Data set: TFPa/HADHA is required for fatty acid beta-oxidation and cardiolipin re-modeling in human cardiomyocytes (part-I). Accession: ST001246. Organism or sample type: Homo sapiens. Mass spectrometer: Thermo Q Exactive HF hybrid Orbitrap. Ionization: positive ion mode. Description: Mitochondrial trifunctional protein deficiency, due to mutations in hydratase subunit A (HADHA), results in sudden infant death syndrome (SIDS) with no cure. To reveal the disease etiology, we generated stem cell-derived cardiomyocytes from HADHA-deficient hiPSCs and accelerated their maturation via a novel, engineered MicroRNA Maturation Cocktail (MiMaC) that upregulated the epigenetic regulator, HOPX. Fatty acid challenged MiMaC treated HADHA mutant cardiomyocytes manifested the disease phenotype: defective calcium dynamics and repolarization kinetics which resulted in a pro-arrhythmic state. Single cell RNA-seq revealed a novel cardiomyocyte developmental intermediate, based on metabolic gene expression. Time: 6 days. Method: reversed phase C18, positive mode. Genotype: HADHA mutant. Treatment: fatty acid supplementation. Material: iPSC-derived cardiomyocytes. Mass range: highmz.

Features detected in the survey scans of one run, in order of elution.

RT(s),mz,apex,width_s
320,1506.1710,4.6e5,4
320,1495.5907,4.2e5,2
320,1871.3677,4.0e5,3
321,1494.1461,7.1e7,4
321,1533.0964,1.9e6,3
321,1434.0857,4.2e5,5
322,1510.1206,7.7e7,3
322,1536.1315,8.6e6,4
322,1573.1868,2.8e6,3
322,1529.1601,2.8e6,1
322,1596.1914,2.4e6,2
322,1625.1559,1.5e6,2
322,1491.1913,8.7e5,3
322,1542.1412,5.6e6,5
322,1600.1456,3.0e6,9
322,1574.1229,1.4e6,4
322,1542.6407,6.4e5,4
322,1548.1106,6.1e5,5
322,1517.2007,5.1e5,2
323,1460.1038,4.5e6,4
323,1922.4296,1.0e6,3
323,1547.6270,7.1e5,4
323,1919.4194,6.0e5,4
323,1922.9244,5.3e5,5
323,1519.8653,1.7e6,4
323,1520.5270,8.6e5,4
323,1539.6319,7.5e5,3
323,1521.5272,7.4e5,4
323,1910.4090,5.0e5,5
323,1435.0678,4.2e5,3
324,1520.1633,7.5e8,4
324,1520.3946,4.8e6,4
324,1519.9321,4.0e6,4
324,1531.1515,1.5e6,3
324,1519.8038,7.6e5,4
324,1477.1040,7.5e5,4
324,1914.9355,6.9e5,3
324,1506.1390,6.0e5,3
324,1899.9434,5.8e5,4
324,1520.7338,4.9e5,4
